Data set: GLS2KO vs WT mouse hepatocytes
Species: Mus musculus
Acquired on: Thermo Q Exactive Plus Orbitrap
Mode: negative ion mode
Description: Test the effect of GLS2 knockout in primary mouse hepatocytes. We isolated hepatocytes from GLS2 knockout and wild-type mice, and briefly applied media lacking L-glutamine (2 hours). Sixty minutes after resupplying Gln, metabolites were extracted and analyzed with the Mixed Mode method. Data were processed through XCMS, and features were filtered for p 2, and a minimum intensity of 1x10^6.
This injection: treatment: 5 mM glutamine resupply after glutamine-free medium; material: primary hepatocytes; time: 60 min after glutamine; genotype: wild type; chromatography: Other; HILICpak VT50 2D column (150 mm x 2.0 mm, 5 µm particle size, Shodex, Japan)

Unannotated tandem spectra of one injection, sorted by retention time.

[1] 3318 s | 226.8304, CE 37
mz,intensity
61.0918,1
72.6312,3
83.2271,1
88.8308,2
99.9259,61
163.7716,2
226.8305,100

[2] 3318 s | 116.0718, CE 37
mz,intensity
77.3631,100
113.5680,98

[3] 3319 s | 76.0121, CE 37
mz,intensity
73.4189,9
76.0121,100

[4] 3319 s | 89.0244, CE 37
mz,intensity
59.5627,26
89.0247,100

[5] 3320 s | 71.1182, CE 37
mz,intensity
53.7715,93
66.5042,100
67.4158,93

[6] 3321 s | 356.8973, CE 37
mz,intensity
126.9051,100

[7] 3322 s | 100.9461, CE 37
mz,intensity
84.9513,5
100.9462,100

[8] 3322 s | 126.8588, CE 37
mz,intensity
126.9051,100
127.0484,1

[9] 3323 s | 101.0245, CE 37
mz,intensity
84.9512,100

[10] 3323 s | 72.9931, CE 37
mz,intensity
51.9745,14
52.6722,17
64.0416,15
65.8501,15
72.9932,100

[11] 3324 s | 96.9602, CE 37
mz,intensity
68.2699,3
79.9575,3
95.0941,3
96.9602,100

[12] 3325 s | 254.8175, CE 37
mz,intensity
126.9051,100
254.8181,10
